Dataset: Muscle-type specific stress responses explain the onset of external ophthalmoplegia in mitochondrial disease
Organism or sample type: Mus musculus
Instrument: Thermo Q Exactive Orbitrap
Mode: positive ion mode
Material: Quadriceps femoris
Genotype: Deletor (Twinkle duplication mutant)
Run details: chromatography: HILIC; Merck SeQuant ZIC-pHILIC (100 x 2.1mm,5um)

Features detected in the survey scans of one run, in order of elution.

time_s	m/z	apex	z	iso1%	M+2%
487	102.091	9.9e5	-	-	-
487	206.103	7.6e5	-	-	-
487	222.020	3.6e5	-	-	-
487	331.910	3.2e5	-	-	-
487	293.954	2.7e5	-	-	-
487	210.089	2.2e5	-	-	-
487	146.118	2.2e5	-	-	-
487	118.094	1.7e5	-	-	-
488	118.092	7.1e5	-	-	-
488	198.124	5.9e5	-	-	-
488	118.093	3.0e5	-	-	-
488	260.197	2.9e5	-	-	-
488	329.174	2.6e5	-	-	-
488	72.083	2.1e5	-	-	-
488	195.088	1.9e5	-	-	-
488	259.976	1.8e5	-	-	-
489	352.171	7.0e5	1	12	-
489	300.812	5.3e5	3	37	-
489	288.203	3.6e5	-	-	-
489	393.911	1.6e5	-	-	-
490	233.132	6.9e5	-	-	-
490	232.041	4.2e5	-	-	-
490	261.145	2.2e5	-	-	-
490	170.048	2.0e5	-	-	-
490	247.129	1.5e5	-	-	-
492	235.093	2.4e6	1	9	-
492	216.868	2.0e6	-	-	-
492	203.103	1.8e6	1	8	-
492	244.129	1.3e6	-	-	-
492	229.145	9.7e5	-	-	-
492	311.004	6.5e5	-	-	-
492	84.081	5.8e5	-	-	-
492	252.119	4.7e5	-	-	-
492	218.866	4.3e5	-	-	-
492	217.082	3.2e5	-	-	-
492	222.824	2.8e5	-	-	-
492	207.098	2.6e5	-	-	-
492	243.981	2.6e5	-	-	-
492	220.902	2.5e5	-	-	-
492	140.878	2.4e5	-	-	-
492	257.074	2.2e5	-	-	-
492	147.076	2.2e5	-	-	-
492	204.098	2.1e5	-	-	-
492	189.087	2.0e5	-	-	-
492	219.134	2.0e5	-	-	-
492	188.097	1.8e5	-	-	-
492	145.097	1.6e5	-	-	-
492	174.059	1.5e5	-	-	-
493	103.050	1.8e6	-	-	-
493	138.920	1.6e6	-	-	-
493	227.043	1.5e5	-	-	-
495	330.202	5.0e5	-	-	-
495	216.123	3.8e5	1	18	-
495	460.770	3.2e5	-	-	-
495	229.138	2.7e5	-	-	-
495	398.770	2.6e5	-	-	-
495	410.960	2.0e5	-	-	-
495	229.245	1.5e5	-	-	-
496	61.040	2.3e6	-	-	-
496	82.053	2.2e6	-	-	-
496	79.990	2.0e6	-	-	-
496	146.081	1.8e6	1	9	-
496	59.061	1.0e6	-	-	-
496	215.139	9.7e5	1	14	-
496	81.045	9.6e5	1	7	-
496	378.133	9.0e5	1	17	-
496	116.071	8.9e5	-	-	-
496	176.867	6.0e5	-	-	-
496	260.858	5.7e5	-	-	-
496	143.082	5.0e5	-	-	-
496	360.814	4.1e5	-	-	-
496	136.022	4.1e5	-	-	-
496	248.124	3.2e5	-	-	-
496	60.045	3.1e5	-	-	-
496	166.073	3.0e5	-	-	-
496	416.089	2.6e5	-	-	-
496	192.123	2.3e5	-	-	-
496	212.852	2.2e5	-	-	-
496	75.055	2.1e5	-	-	-
496	89.071	2.0e5	-	-	-
496	115.070	1.9e5	-	-	-
496	280.150	1.9e5	-	-	-
496	560.726	1.7e5	-	-	-
496	362.812	1.6e5	-	-	-
497	298.814	1.7e6	-	-	-
497	176.882	4.1e5	-	-	-
497	356.778	1.7e5	-	-	-
497	209.154	1.6e5	-	-	-
497	288.007	1.5e5	-	-	-
499	178.869	2.6e5	-	-	-
500	203.139	2.0e5	-	-	-
501	70.065	1.4e6	-	-	-
501	285.096	1.7e5	-	-	-
501	327.008	1.5e5	-	-	-
501	240.109	1.5e5	-	-	-
502	59.061	1.1e6	-	-	-
502	354.780	3.9e5	-	-	-
502	277.095	3.1e5	-	-	-
502	171.090	2.4e5	-	-	-
503	202.180	1.3e6	1	14	-
503	134.118	7.7e5	-	-	-
503	293.063	5.0e5	-	-	-
503	246.004	2.5e5	-	-	-
503	158.087	2.2e5	-	-	-
504	282.120	2.8e6	1	13	-
504	203.223	5.3e5	-	-	-
504	126.103	2.1e5	-	-	-
504	176.939	2.1e5	-	-	-
504	522.771	1.5e5	-	-	-
504	214.082	1.5e5	-	-	-
506	232.124	2.3e6	2	25	-
506	131.082	7.3e5	-	-	-
506	403.182	3.2e5	-	-	-
506	141.084	2.8e5	-	-	-
506	156.102	2.4e5	-	-	-
506	301.971	1.7e5	-	-	-
506	198.053	1.5e5	-	-	-
507	241.129	1.6e6	-	-	-
507	172.170	1.2e6	-	-	-
507	369.177	7.6e5	1	20	-
507	282.146	7.0e5	-	-	-
507	194.118	6.2e5	-	-	-
507	185.092	4.0e5	-	-	-
507	315.166	2.3e5	-	-	-
507	115.050	1.8e5	-	-	-
507	140.038	1.7e5	-	-	-
508	262.129	2.4e6	1	15	-
508	285.156	8.4e5	1	17	-
508	133.061	4.5e5	-	-	-
509	291.939	1.3e6	-	-	-
509	231.170	9.8e5	1	12	-
509	238.876	6.6e5	-	-	-
509	327.158	5.4e5	-	-	-
509	212.103	3.8e5	-	-	-
509	231.975	3.0e5	-	-	-
509	593.806	2.0e5	-	-	-
510	247.949	2.3e6	1	10	28
510	231.134	1.3e6	-	-	-
510	191.982	9.7e5	-	-	-
510	391.895	5.7e5	-	-	-
510	331.893	3.2e5	-	-	-
510	622.726	2.2e5	-	-	-
510	337.127	1.9e5	-	-	-
510	193.981	1.9e5	-	-	-
510	345.002	1.8e5	-	-	-
510	422.814	1.5e5	-	-	-
511	329.894	1.0e6	-	-	-
511	116.064	9.6e5	-	-	-
511	429.850	5.2e5	-	-	-
511	491.851	4.3e5	-	-	-
511	591.807	4.2e5	-	-	-
511	385.861	3.7e5	-	-	-
511	786.163	3.6e5	1	40	-
511	293.937	3.1e5	-	-	-
513	116.076	1.9e6	-	-	-
513	116.037	1.1e6	-	-	-
513	116.078	5.4e5	-	-	-
513	94.933	2.9e5	-	-	-
514	116.067	2.9e6	-	-	-
514	189.123	1.8e6	-	-	-
514	116.065	1.5e6	-	-	-
514	116.104	1.1e6	-	-	-
514	157.097	9.1e5	-	-	-
514	116.038	9.0e5	-	-	-
514	116.062	5.1e5	-	-	-
514	154.027	3.8e5	-	-	-
514	98.926	3.0e5	-	-	-
514	529.807	2.9e5	-	-	-
514	431.849	2.1e5	-	-	-
514	71.062	1.9e5	-	-	-
514	339.836	1.6e5	-	-	-
514	242.133	1.6e5	-	-	-
514	317.789	1.5e5	-	-	-
515	287.135	2.7e5	-	-	-
515	208.064	2.0e5	-	-	-
515	59.073	1.7e5	-	-	-
516	176.869	1.1e6	-	-	-
516	305.093	9.3e5	-	-	-
516	229.250	3.4e5	-	-	-
516	150.113	2.2e5	-	-	-
516	173.173	1.7e5	-	-	-
517	227.079	2.8e5	-	-	-
517	215.054	2.1e5	-	-	-
518	260.160	1.4e6	1	16	-
518	134.081	5.1e5	-	-	-
518	142.086	4.9e5	-	-	-
518	329.218	2.3e5	-	-	-
520	79.990	2.2e6	-	-	-
520	230.152	2.2e6	-	-	-
520	190.144	1.9e6	1	10	-
520	640.699	1.0e6	-	-	-
520	72.081	9.7e5	-	-	-
520	243.109	4.4e5	-	-	-
520	298.116	3.7e5	-	-	-
520	267.110	3.1e5	-	-	-
520	284.135	2.5e5	-	-	-
520	164.092	1.6e5	-	-	-
520	55.018	1.5e5	-	-	-
521	143.082	2.8e6	-	-	-
521	172.121	2.4e6	2	11	-
521	198.089	1.2e6	-	-	-
521	220.191	7.2e5	-	-	-
521	664.021	4.8e5	-	-	-
521	284.099	4.3e5	-	-	-
521	158.092	4.2e5	-	-	-
521	516.698	4.1e5	-	-	-
521	280.828	4.0e5	-	-	-
521	57.288	3.8e5	-	-	-
521	255.063	3.0e5	-	-	-
521	219.134	2.9e5	-	-	-
521	147.044	2.8e5	-	-	-
521	217.107	2.6e5	-	-	-
522	146.081	2.7e6	-	-	-
522	588.110	2.3e6	1	20	-
522	203.223	6.7e5	-	-	-
522	58.065	5.6e5	-	-	-
522	322.055	4.5e5	-	-	-
522	642.697	2.7e5	-	-	-
522	477.748	2.6e5	-	-	-
522	144.102	2.4e5	-	-	-
522	326.254	1.9e5	-	-	-
522	227.114	1.7e5	-	-	-
522	245.186	1.5e5	-	-	-
523	148.097	1.7e6	-	-	-
523	626.066	9.4e5	-	-	-
523	701.977	3.5e5	-	-	-
523	131.162	3.2e5	-	-	-
524	343.234	2.4e6	-	-	-
524	313.151	1.4e6	-	-	-
524	176.869	1.2e6	-	-	-
524	369.213	6.8e5	-	-	-
524	247.165	6.2e5	-	-	-
524	255.134	5.1e5	-	-	-
524	433.860	3.1e5	-	-	-
524	614.656	2.7e5	-	-	-
525	59.061	1.2e6	-	-	-
525	255.145	1.2e6	-	-	-
525	72.081	1.1e6	-	-	-
525	116.107	5.0e5	-	-	-
525	88.076	3.9e5	-	-	-
525	740.654	3.5e5	-	-	-
525	81.988	3.3e5	-	-	-
527	144.066	1.1e6	-	-	-
527	395.905	9.8e5	-	-	-
527	123.044	5.8e5	-	-	-
527	140.918	5.5e5	-	-	-
527	232.040	4.1e5	-	-	-
527	137.079	4.0e5	-	-	-
528	257.993	2.9e6	-	-	-
528	414.744	2.8e6	-	-	-
528	457.906	1.4e6	-	-	-
528	495.861	7.8e5	-	-	-
528	318.784	7.5e5	-	-	-
528	259.991	5.3e5	-	-	-
528	459.903	5.1e5	-	-	-
529	538.745	1.8e6	-	-	-
529	297.947	1.2e6	-	-	-
529	440.786	1.1e6	-	-	-
530	180.872	2.4e6	-	-	-
530	161.892	1.1e6	-	-	-
530	372.752	1.0e6	-	-	-
530	678.655	8.0e5	-	-	-
531	478.742	2.5e6	-	-	-
531	576.701	1.3e6	-	-	-
531	676.657	9.7e5	-	-	-
531	540.743	9.6e5	-	-	-
531	514.700	7.8e5	-	-	-
531	102.091	7.6e5	-	-	-
531	85.028	7.1e5	-	-	-
531	738.656	6.1e5	-	-	-
531	480.741	4.9e5	-	-	-
532	438.788	2.5e6	-	-	-
532	340.830	1.2e6	-	-	-
532	103.039	7.5e5	-	-	-
532	101.060	7.1e5	-	-	-
532	296.952	7.0e5	-	-	-
532	236.838	6.0e5	-	-	-
534	370.754	2.5e6	-	-	-
534	178.951	2.2e6	-	-	-
534	321.239	1.6e6	-	-	-
534	416.742	1.5e6	-	-	-
534	166.053	1.2e6	-	-	-
534	176.871	1.0e6	-	-	-
534	160.349	9.6e5	-	-	-
534	178.880	9.1e5	-	-	-
534	159.917	8.7e5	-	-	-
534	578.699	7.7e5	-	-	-
534	91.688	7.4e5	-	-	-
535	638.701	1.9e6	-	-	-
535	177.879	1.9e6	-	-	-
535	452.700	5.1e5	-	-	-
536	198.089	6.6e5	-	-	-
537	162.086	7.8e5	-	-	-
537	161.947	7.5e5	-	-	-
537	72.081	5.6e5	-	-	-
537	87.044	5.3e5	-	-	-
537	56.050	4.0e5	-	-	-
538	160.112	1.7e6	-	-	-
538	352.762	1.7e6	-	-	-
538	412.765	1.0e6	-	-	-
538	612.677	9.0e5	-	-	-
538	514.718	5.7e5	-	-	-
539	450.720	1.6e6	-	-	-
539	162.126	1.4e6	-	-	-
539	160.146	1.3e6	-	-	-
539	550.677	6.7e5	-	-	-
539	614.675	6.0e5	-	-	-
540	512.721	9.3e5	-	-	-
540	486.697	4.7e5	-	-	-
542	350.764	2.6e6	-	-	-
542	306.774	2.3e6	-	-	-
542	132.077	6.8e5	-	-	-
542	97.040	4.4e5	-	-	-
543	348.134	2.0e6	-	-	-
543	308.772	1.5e6	-	-	-
543	132.102	1.5e6	-	-	-
543	144.102	1.0e6	-	-	-
543	286.785	7.6e5	-	-	-
543	176.867	7.3e5	-	-	-
543	552.674	5.5e5	-	-	-
543	291.192	5.3e5	-	-	-
543	526.650	4.5e5	-	-	-
543	278.064	4.0e5	-	-	-
543	251.185	3.9e5	-	-	-
543	282.903	3.9e5	-	-	-
543	166.086	3.9e5	-	-	-
544	171.113	2.9e6	1	8	-
544	213.064	2.7e6	-	-	-
544	388.720	1.8e6	-	-	-
544	390.718	1.3e6	-	-	-
544	59.061	1.3e6	-	-	-
544	452.718	1.0e6	-	-	-
544	380.707	9.5e5	-	-	-
544	382.704	8.1e5	-	-	-
544	251.020	7.7e5	-	-	-
544	314.806	6.7e5	-	-	-
544	414.762	5.9e5	-	-	-
544	212.852	5.1e5	-	-	-
544	239.139	4.5e5	-	-	-
544	240.108	4.4e5	-	-	-
544	70.065	4.3e5	-	-	-
544	232.041	4.1e5	-	-	-
544	88.076	3.5e5	-	-	-
544	318.784	2.8e5	-	-	-
544	464.651	2.4e5	-	-	-
544	251.248	1.9e5	-	-	-
544	162.076	1.8e5	-	-	-
545	312.808	9.9e5	-	-	-
545	219.027	7.4e5	-	-	-
545	254.803	6.8e5	-	-	-
545	285.014	6.5e5	-	-	-
545	388.738	5.6e5	-	-	-
545	172.858	4.4e5	-	-	-
545	312.167	4.4e5	-	-	-
545	322.970	3.8e5	-	-	-
545	524.653	3.7e5	-	-	-
545	318.880	2.4e5	-	-	-
545	274.187	2.2e5	-	-	-
545	112.891	1.8e5	-	-	-
546	170.860	2.2e6	-	-	-
546	222.113	6.4e5	-	-	-
546	247.058	5.3e5	-	-	-
546	344.091	5.1e5	-	-	-
546	116.107	3.2e5	-	-	-
546	220.082	2.6e5	-	-	-
546	163.133	2.3e5	-	-	-
546	180.087	2.1e5	-	-	-
546	160.097	2.1e5	-	-	-
546	313.151	2.1e5	-	-	-
546	112.076	1.8e5	-	-	-
546	230.158	1.5e5	-	-	-
547	324.741	2.1e6	-	-	-
547	246.790	1.2e6	-	-	-
547	398.673	1.1e6	-	-	-
547	424.697	9.4e5	-	-	-
547	341.146	9.3e5	-	-	-
547	328.736	8.9e5	-	-	-
547	386.741	5.5e5	-	-	-
547	276.048	5.1e5	-	-	-
547	586.653	4.0e5	-	-	-
547	384.702	3.6e5	-	-	-
547	130.086	3.0e5	-	-	-
547	423.085	2.6e5	-	-	-
547	498.629	2.5e5	-	-	-
547	290.780	2.3e5	-	-	-
547	574.559	2.0e5	-	-	-
547	234.109	1.8e5	-	-	-
547	662.583	1.8e5	-	-	-
547	289.141	1.8e5	-	-	-
547	612.534	1.5e5	-	-	-
549	326.738	1.9e6	-	-	-
549	426.694	9.2e5	-	-	-
549	402.668	8.9e5	-	-	-
549	288.782	5.8e5	-	-	-
549	148.097	5.4e5	-	-	-
549	500.627	4.0e5	-	-	-
549	560.630	3.6e5	-	-	-
549	203.139	2.4e5	-	-	-
549	456.637	1.8e5	-	-	-
549	136.062	1.8e5	-	-	-
